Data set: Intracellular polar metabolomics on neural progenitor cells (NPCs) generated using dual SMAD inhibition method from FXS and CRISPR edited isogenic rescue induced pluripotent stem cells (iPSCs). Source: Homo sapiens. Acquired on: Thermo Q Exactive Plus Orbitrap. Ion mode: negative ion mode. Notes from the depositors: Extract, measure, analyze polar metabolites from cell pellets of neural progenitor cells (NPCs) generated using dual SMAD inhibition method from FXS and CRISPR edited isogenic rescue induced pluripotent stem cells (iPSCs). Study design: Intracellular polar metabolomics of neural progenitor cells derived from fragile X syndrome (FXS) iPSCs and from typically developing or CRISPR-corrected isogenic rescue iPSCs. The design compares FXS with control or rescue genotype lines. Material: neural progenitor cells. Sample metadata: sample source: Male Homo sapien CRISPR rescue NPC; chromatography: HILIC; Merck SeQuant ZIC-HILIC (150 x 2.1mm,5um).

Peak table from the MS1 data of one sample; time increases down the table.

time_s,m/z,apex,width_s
475,188.057,1.2e5,9
475,299.118,1.1e5,10
476,479.118,2.1e5,12
476,74.992,1.4e5,30
476,171.102,1.2e5,53
476,328.028,1.1e5,10
476,164.071,7.7e4,13
476,227.068,7.5e4,4
476,140.983,7.5e4,6
476,182.963,7.1e4,6
477,357.142,3.6e5,15
477,242.080,7.0e4,13
478,307.115,3.6e5,10
478,93.045,2.2e5,14
478,190.035,1.9e5,31
478,110.071,1.5e5,13
478,89.036,1.5e5,23
478,334.126,1.4e5,9
478,211.083,1.4e5,13
478,318.096,1.2e5,9
478,466.168,9.5e4,12
478,100.984,8.6e4,21
478,117.055,8.0e4,16
478,144.037,7.6e4,24
478,143.070,7.5e4,14
478,212.065,7.3e4,6
478,310.078,7.1e4,4
478,78.973,7.0e4,14
478,283.114,2.8e5,7
479,171.006,4.4e5,11
479,310.126,3.3e5,9
479,130.050,3.0e5,38
479,239.140,1.9e5,26
479,120.995,1.3e5,23
479,151.039,1.3e5,57
479,94.991,1.2e5,11
479,428.215,1.1e5,13
479,95.933,1.1e5,9
479,155.946,9.6e4,11
479,366.142,7.6e4,17
479,304.028,7.2e4,9
480,256.095,9.8e4,14
481,96.976,7.9e5,6
481,91.029,6.0e5,4
481,89.042,4.6e5,11
481,141.018,3.9e5,6
481,72.992,3.7e5,28
481,108.019,3.4e5,4
481,247.040,2.9e5,14
481,162.066,2.5e5,4
481,160.051,2.1e5,4
481,135.055,1.8e5,6
481,99.019,1.6e5,9
481,268.104,1.4e5,7
481,183.066,1.4e5,4
481,174.954,1.4e5,16
481,156.066,1.2e5,24
481,442.168,7.6e4,11
481,185.045,7.5e4,7
481,187.097,7.2e4,10
481,224.065,7.0e4,6
482,382.551,4.7e5,10
482,282.066,4.1e5,13
482,170.996,3.5e5,30
482,173.957,2.3e5,16
482,265.148,2.0e5,13
482,118.979,1.9e5,11
482,359.120,1.7e5,9
482,766.109,1.6e5,14
482,135.011,1.2e5,13
482,298.990,9.8e4,12
482,130.022,9.8e4,27
482,194.905,9.7e4,21
482,109.028,9.3e4,26
482,477.167,8.6e4,14
482,383.065,8.3e4,10
482,153.030,8.1e4,21
482,138.055,8.0e4,11
482,438.985,7.9e4,14
482,443.141,7.8e4,14
482,283.030,1.7e5,11
482,360.011,1.1e5,14
482,452.168,7.6e4,17
484,361.008,4.8e5,11
484,83.013,4.7e5,45
484,106.980,3.0e5,18
484,148.990,1.6e5,14
484,139.006,1.5e5,18
484,246.056,1.0e5,10
484,353.073,7.8e4,9
484,232.028,7.3e4,17
484,366.109,5.7e5,11
484,294.030,2.8e5,10
484,338.110,1.1e5,5
484,417.189,9.4e4,13
484,547.170,8.9e4,11
485,121.040,7.6e5,30
485,237.091,5.9e5,17
485,293.027,5.8e5,11
485,311.169,4.4e5,17
